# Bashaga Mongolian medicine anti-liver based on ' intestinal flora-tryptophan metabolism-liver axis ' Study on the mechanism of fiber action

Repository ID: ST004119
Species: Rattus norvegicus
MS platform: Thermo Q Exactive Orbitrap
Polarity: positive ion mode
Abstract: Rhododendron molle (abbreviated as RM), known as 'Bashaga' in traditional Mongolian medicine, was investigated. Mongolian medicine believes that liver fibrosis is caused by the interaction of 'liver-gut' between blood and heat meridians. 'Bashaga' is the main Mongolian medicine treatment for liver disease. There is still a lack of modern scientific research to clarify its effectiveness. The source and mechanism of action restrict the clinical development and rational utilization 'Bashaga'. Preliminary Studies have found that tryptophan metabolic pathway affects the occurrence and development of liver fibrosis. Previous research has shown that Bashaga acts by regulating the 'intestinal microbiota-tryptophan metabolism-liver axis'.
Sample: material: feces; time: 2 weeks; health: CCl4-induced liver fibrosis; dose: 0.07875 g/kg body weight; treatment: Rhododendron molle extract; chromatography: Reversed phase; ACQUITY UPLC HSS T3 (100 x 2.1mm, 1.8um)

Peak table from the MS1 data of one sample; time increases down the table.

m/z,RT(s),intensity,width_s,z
123.0491,391,2.7e5,69,-
343.2955,391,1.5e5,30,-
437.1935,393,1.8e6,9,-
533.2929,393,6.6e5,11,-
453.1674,393,5.0e5,9,-
199.9880,393,1.7e5,48,-
440.4209,393,1.6e5,9,-
184.0031,395,1.0e6,54,-
499.3395,395,9.4e5,13,1
411.2894,395,4.7e5,11,-
200.2467,395,3.6e5,65,-
353.3528,395,3.6e5,11,-
302.1856,395,3.5e5,56,-
323.2578,395,2.3e5,9,-
201.9758,395,2.0e5,48,-
442.3022,395,1.7e5,39,-
389.2687,398,2.1e6,11,1
445.3042,398,1.2e6,15,1
268.2999,398,6.7e5,11,-
301.2374,398,6.3e5,9,-
154.0050,398,6.2e5,149,-
255.1380,398,4.6e5,9,-
269.2112,398,3.5e5,9,-
598.3064,398,3.0e5,11,-
488.3176,398,2.4e5,13,-
403.2472,398,2.2e5,22,-
326.3052,398,2.0e5,9,-
523.3628,398,1.7e5,20,-
407.2952,398,1.5e5,13,-
122.5474,400,2.0e6,93,-
455.3155,400,1.9e6,9,1
437.3051,400,9.6e5,11,-
630.4056,400,9.3e5,15,1
295.1905,400,8.5e5,9,-
417.3362,400,4.2e5,13,-
251.2006,400,4.2e5,9,-
449.3267,400,4.1e5,13,-
635.3610,400,3.0e5,15,-
488.3731,400,2.9e5,9,-
700.4110,400,2.8e5,33,-
599.3950,400,2.6e5,22,-
281.2952,400,2.6e5,13,-
345.2430,400,2.4e5,24,-
515.2762,400,2.1e5,20,-
556.4473,400,1.8e5,13,-
341.3528,400,1.8e5,9,-
288.2532,400,1.7e5,11,-
315.2322,400,1.7e5,11,-
335.2193,402,9.9e5,24,-
219.1380,402,9.4e5,13,-
109.5220,402,4.4e5,88,-
207.1381,402,3.7e5,15,-
779.3665,402,3.3e5,13,-
385.3102,402,3.1e5,9,-
314.3053,404,2.4e6,11,1
542.3171,404,2.0e6,13,1
405.3114,404,1.3e6,13,1
547.2722,404,5.4e5,11,-
399.2895,404,5.2e5,13,1
445.2779,404,4.5e5,13,-
293.2475,404,2.8e5,17,-
311.2579,404,2.7e5,13,-
300.2897,406,2.4e6,11,1
461.3633,406,1.8e6,9,1
395.3310,406,1.1e6,17,1
173.1327,406,9.8e5,13,-
462.2590,406,8.8e5,11,-
251.1642,406,8.4e5,11,-
452.2772,406,7.5e5,13,-
774.4111,406,7.1e5,17,1
422.2662,406,7.0e5,11,-
612.3226,406,5.2e5,24,1
291.1849,406,5.2e5,9,-
231.1744,406,4.2e5,17,-
300.1902,406,3.7e5,9,-
341.2475,406,3.7e5,15,-
325.2737,406,3.5e5,9,-
412.3278,406,3.2e5,17,-
663.4436,406,3.1e5,13,-
387.2523,406,3.1e5,17,-
359.2581,406,2.9e5,15,-
118.1230,406,2.6e5,86,-
259.1693,406,2.6e5,11,-
563.3559,406,2.5e5,22,-
517.3140,406,2.3e5,22,-
617.2778,406,2.2e5,17,-
213.1638,406,2.2e5,26,-
862.4997,406,2.1e5,20,-
225.1484,406,2.0e5,13,-
307.2632,406,2.0e5,15,-
472.3496,406,2.0e5,15,-
110.5221,406,1.9e5,11,-
446.3347,406,1.7e5,22,-
413.3415,408,1.9e6,11,1
385.3430,408,1.8e6,9,1
233.1537,408,1.6e6,9,-
247.1694,408,1.5e6,15,1
494.3243,408,1.4e6,9,1
201.1638,408,1.0e6,11,-
284.2948,408,1.0e6,11,-
377.3202,408,8.9e5,11,1
235.1329,408,8.6e5,13,-
327.2529,408,8.4e5,13,-
290.1771,408,8.1e5,9,2
471.3106,408,7.1e5,9,1
665.4601,408,6.3e5,11,-
517.3504,408,5.3e5,54,1
281.1719,408,5.2e5,9,-
358.3315,408,5.2e5,9,-
408.3116,408,4.7e5,6,-
231.1381,408,4.5e5,11,-
265.1798,408,4.1e5,11,-
200.2281,408,3.8e5,56,-
185.1327,408,3.5e5,13,-
310.6903,408,3.4e5,13,-
493.3145,408,3.2e5,11,-
473.2895,408,3.0e5,13,-
112.5200,408,2.6e5,20,-
273.1846,408,2.4e5,13,-
205.1225,408,2.4e5,15,-
283.2420,408,2.4e5,19,-
181.0649,408,2.1e5,9,-
205.1952,408,2.0e5,28,-
433.2951,408,2.0e5,17,-
561.3403,408,2.0e5,9,-
501.3558,408,1.9e5,13,-
491.2992,408,1.9e5,13,-
236.1726,408,1.6e5,17,-
427.3212,411,1.0e6,11,1
401.3430,411,1.0e6,22,1
105.0340,411,7.5e5,9,-
317.6801,411,4.2e5,17,-
468.2596,411,3.8e5,13,-
346.3104,411,3.0e5,9,-
514.3184,411,2.9e5,15,-
296.2302,411,2.8e5,43,-
586.3391,411,2.7e5,13,-
661.4320,411,2.3e5,13,-
124.0395,411,1.9e5,43,-
311.6982,413,1.8e6,17,2
249.1849,413,8.8e5,13,-
469.2930,413,3.8e5,15,-
367.3352,413,2.9e5,24,-
120.0259,413,2.7e5,30,-
344.2796,413,2.1e5,9,-
326.3781,415,1.7e6,9,-
411.2893,415,6.0e5,9,-
241.0859,415,4.4e5,13,-
419.3521,415,3.6e5,15,-
467.3138,415,2.2e5,9,-
444.3686,417,9.3e5,9,-
478.2932,417,9.2e5,7,-
516.4416,417,6.3e5,9,-
230.0635,417,6.3e5,9,-
244.2271,417,5.0e5,15,-
402.3582,417,4.2e5,9,-
227.2006,417,3.9e5,9,-
631.3587,417,3.8e5,33,-
260.1290,417,3.8e5,19,-
360.3474,417,3.3e5,9,-
599.3923,417,2.9e5,9,-
397.2569,417,2.6e5,9,-
142.9765,417,2.0e5,37,-
444.3194,417,1.9e5,37,-
200.2508,417,1.5e5,13,-
141.9835,419,1.7e6,86,-
367.2457,419,9.8e5,26,1
146.1176,419,7.7e5,90,-
111.5412,419,5.8e5,71,-
158.9862,419,4.0e5,82,-
225.0295,419,3.9e5,50,-
102.5329,419,3.3e5,22,-
360.7292,419,2.2e5,39,-
186.9812,419,2.1e5,48,-
282.3156,419,2.1e5,11,-
143.9970,419,2.0e5,41,-
603.3644,419,1.6e5,17,-
219.1745,421,1.9e6,11,1
233.1900,421,1.4e6,9,-
391.3359,421,1.3e6,9,-
309.2424,421,1.2e6,11,1
251.1278,421,1.1e6,9,-
193.1589,421,1.0e6,9,-
325.2374,421,1.0e6,9,-
205.1588,421,9.5e5,28,1
457.3676,421,8.4e5,11,1
331.2066,421,6.7e5,17,2
191.1795,421,6.4e5,11,-
281.2477,421,6.1e5,11,-
301.2526,421,5.6e5,13,-
261.2214,421,5.4e5,9,-
317.2840,421,5.1e5,9,-
277.1798,421,4.8e5,13,-
397.3466,421,4.8e5,15,-
421.3098,421,4.8e5,13,-
263.2370,421,4.5e5,11,-
329.2146,421,4.3e5,7,-
245.1900,421,3.6e5,11,-
247.2056,421,3.2e5,11,-
674.4683,421,3.1e5,11,-
